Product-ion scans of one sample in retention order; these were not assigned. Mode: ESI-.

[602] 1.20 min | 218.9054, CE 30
**major (>15%)** 96.9591,98.9549,172.8801
**minor (<15%)** 98.9629,156.9387

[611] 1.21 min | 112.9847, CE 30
**major (>15%)** 68.9946

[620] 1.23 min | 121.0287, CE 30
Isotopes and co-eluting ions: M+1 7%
**major (>15%)** 121.0287
**minor (<15%)** 61.9773,61.9872,70.0388,85.9400,93.0233,93.0336,98.0319

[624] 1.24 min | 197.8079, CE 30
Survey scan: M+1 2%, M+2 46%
**major (>15%)** 160.8418,162.8388,197.8081

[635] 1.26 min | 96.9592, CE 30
**major (>15%)** 96.9591
**minor (<15%)** 78.9579,79.9563

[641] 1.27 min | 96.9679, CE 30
**major (>15%)** 78.9579,79.9563

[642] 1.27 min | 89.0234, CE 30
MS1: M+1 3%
**major (>15%)** 89.0234
**minor (<15%)** 71.0126,87.0078

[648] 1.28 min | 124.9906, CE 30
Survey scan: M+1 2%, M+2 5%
**major (>15%)** 96.9591,124.9907

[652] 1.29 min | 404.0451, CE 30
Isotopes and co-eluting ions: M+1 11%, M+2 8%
**major (>15%)** 96.9591

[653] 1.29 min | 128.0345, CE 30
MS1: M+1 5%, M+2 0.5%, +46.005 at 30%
**major (>15%)** 128.0346
**minor (<15%)** 63.5765,82.0285,84.2287,84.6774,116.1744,120.4529

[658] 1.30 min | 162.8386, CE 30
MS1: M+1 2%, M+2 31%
**major (>15%)** 162.8388
**minor (<15%)** 120.8803

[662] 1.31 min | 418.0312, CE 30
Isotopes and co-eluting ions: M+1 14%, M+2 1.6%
**major (>15%)** 96.9591,110.0238
**minor (<15%)** 128.0346,240.0524

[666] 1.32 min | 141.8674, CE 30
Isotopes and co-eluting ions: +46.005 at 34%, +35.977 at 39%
**major (>15%)** 141.8677
**minor (<15%)** 58.9313,75.0917,125.9610

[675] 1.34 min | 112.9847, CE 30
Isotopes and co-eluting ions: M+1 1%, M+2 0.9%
**major (>15%)** 68.9945

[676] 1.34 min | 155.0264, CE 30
**major (>15%)** 96.9591,155.0264
**minor (<15%)** 126.9028

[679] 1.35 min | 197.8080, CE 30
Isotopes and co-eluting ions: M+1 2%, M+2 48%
**major (>15%)** 160.8417,162.8388,197.8081

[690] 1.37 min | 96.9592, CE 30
**major (>15%)** 96.9591
**minor (<15%)** 78.9579,79.9562

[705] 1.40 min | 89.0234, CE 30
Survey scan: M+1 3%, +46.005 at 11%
**major (>15%)** 89.0233
**minor (<15%)** 64.3560,71.0125,87.0074

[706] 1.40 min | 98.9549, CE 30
**major (>15%)** 98.9549
**minor (<15%)** 81.9520

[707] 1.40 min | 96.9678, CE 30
**major (>15%)** 78.9579,79.9563

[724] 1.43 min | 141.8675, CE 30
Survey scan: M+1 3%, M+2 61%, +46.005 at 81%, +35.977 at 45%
**major (>15%)** 141.8675
**minor (<15%)** 52.8863,62.6580,123.9012

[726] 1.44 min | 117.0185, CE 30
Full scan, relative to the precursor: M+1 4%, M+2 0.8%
**major (>15%)** 73.0284
**minor (<15%)** 99.0078,117.0185

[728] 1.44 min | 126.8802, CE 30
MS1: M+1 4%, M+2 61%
**major (>15%)** 126.8803
**minor (<15%)** 63.9152

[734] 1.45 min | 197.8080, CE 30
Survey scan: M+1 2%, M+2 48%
**major (>15%)** 160.8418,162.8387,197.8081
**minor (<15%)** 152.8944

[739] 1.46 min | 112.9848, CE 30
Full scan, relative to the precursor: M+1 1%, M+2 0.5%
**major (>15%)** 68.9946

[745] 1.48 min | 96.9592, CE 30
**major (>15%)** 96.9591
**minor (<15%)** 78.9579,79.9562

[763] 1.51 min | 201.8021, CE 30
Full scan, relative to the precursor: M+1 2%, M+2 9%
**major (>15%)** 164.8357,166.8327,201.8023
**minor (<15%)** 61.9871,96.9592,164.9491

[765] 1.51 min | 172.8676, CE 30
**major (>15%)** 128.8774,154.9469

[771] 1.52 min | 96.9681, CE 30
**major (>15%)** 78.9579,79.9563

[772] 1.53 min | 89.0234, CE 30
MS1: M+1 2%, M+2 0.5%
**major (>15%)** 89.0234
**minor (<15%)** 56.8966,71.0125,87.0081

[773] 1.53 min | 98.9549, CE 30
**major (>15%)** 98.9550
**minor (<15%)** 80.9623,81.9521

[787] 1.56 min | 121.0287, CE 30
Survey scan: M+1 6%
**major (>15%)** 121.0286
**minor (<15%)** 50.6719,51.8012,72.4908,81.2298,93.0333,108.0000,112.6323

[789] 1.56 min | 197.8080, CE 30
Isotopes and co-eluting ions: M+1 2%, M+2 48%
**major (>15%)** 152.8945,160.8418,162.8387,197.8081
**minor (<15%)** 61.9872,103.9193,122.8935,123.9013,153.8987

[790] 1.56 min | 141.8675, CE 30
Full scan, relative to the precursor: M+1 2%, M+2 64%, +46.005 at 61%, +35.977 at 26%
**major (>15%)** 141.8677
**minor (<15%)** 67.4303,87.2066,107.7997,108.2674,123.9015

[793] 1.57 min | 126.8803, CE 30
**major (>15%)** 126.8803
**minor (<15%)** 83.0489,87.9215,116.9395

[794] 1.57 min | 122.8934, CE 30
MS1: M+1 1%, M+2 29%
**major (>15%)** 78.9969,94.9921,95.0127,122.8934
**minor (<15%)** 87.9240,89.8711,91.9530

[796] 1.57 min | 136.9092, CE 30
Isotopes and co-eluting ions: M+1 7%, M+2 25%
**major (>15%)** 92.9189,93.0335

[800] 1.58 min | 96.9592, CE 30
**major (>15%)** 96.9590
**minor (<15%)** 78.9579,79.9562

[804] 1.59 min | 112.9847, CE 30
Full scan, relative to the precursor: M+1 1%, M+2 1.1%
**major (>15%)** 68.9946
**minor (<15%)** 112.9848

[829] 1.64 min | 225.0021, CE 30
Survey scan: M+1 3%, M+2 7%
**major (>15%)** 61.9871,104.9270,119.0106,135.0056,163.0008,178.8340,178.9959,206.9914
**minor (<15%)** 80.9641,103.9193,143.8645,144.9086,151.0008,225.0024

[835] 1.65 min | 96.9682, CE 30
**major (>15%)** 78.9579,79.9562

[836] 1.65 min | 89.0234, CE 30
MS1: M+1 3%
**major (>15%)** 89.0233
**minor (<15%)** 51.9994,59.0124,71.0125

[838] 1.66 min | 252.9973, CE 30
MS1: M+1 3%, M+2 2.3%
**major (>15%)** 119.0106,163.0010,206.9913
**minor (<15%)** 164.9459,164.9589,184.9344,225.0018

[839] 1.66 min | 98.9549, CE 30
**major (>15%)** 98.9549
**minor (<15%)** 81.9521

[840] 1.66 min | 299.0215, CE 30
**major (>15%)** 207.0095,253.0154
**minor (<15%)** 136.9095,164.9555

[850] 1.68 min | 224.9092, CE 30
**major (>15%)** 61.9872,80.9640,104.9271,119.0105,135.0057,144.9088,163.0005,178.8338,178.9958,206.9909
**minor (<15%)** 103.9191,141.8685,143.8645,180.9186

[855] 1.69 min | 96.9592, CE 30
**major (>15%)** 96.9591
**minor (<15%)** 78.9579,79.9562

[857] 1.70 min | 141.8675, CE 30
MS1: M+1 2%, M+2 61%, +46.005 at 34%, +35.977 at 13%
**major (>15%)** 123.9013,141.8677
**minor (<15%)** 63.2269,65.7246

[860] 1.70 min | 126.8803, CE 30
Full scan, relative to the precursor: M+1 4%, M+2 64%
**major (>15%)** 126.8804
**minor (<15%)** 52.8237,63.6789,74.0611,81.1708,96.6565,110.4842

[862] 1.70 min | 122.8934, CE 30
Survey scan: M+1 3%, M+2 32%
**major (>15%)** 78.9969,87.9242,94.9919,122.8934
**minor (<15%)** 50.0599,81.0399,95.0127

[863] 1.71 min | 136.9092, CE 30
**major (>15%)** 92.9189,93.0335
**minor (<15%)** 108.9367

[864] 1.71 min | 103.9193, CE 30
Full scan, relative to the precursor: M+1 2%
**major (>15%)** 103.9194
**minor (<15%)** 51.3163,54.8458,55.2197

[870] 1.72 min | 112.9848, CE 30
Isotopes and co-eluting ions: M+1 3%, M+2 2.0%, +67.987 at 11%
**major (>15%)** 68.9946

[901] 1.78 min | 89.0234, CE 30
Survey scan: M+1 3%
**major (>15%)** 89.0234
**minor (<15%)** 50.2924,56.1753,57.7301,59.0127,87.0076

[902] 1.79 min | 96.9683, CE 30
**major (>15%)** 78.9579,79.9562

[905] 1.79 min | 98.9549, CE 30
**major (>15%)** 98.9549
**minor (<15%)** 80.9620,81.9521

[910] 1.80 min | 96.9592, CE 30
**major (>15%)** 96.9591
**minor (<15%)** 78.9578,79.9562

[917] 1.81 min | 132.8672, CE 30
**major (>15%)** 132.8671
**minor (<15%)** 55.9110,72.9276,96.9686

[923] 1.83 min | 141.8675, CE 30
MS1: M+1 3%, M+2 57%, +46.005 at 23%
**major (>15%)** 123.9014,141.8676
**minor (<15%)** 96.9632

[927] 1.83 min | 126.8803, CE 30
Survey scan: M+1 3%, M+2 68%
**major (>15%)** 126.8804
**minor (<15%)** 56.1366,61.2222,65.3047,70.8704,82.8587,85.3420,87.3960,95.5039

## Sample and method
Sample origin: Homo sapiens
Acquired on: Thermo Q Exactive Orbitrap
Material: cultured cells
Method: negative mode, reversed phase
Strain: T24 bladder cancer cell line
Time: 24 h
Sample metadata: treatment: Hypoxia plus glucose restriction; sample source: T24 cells
Study: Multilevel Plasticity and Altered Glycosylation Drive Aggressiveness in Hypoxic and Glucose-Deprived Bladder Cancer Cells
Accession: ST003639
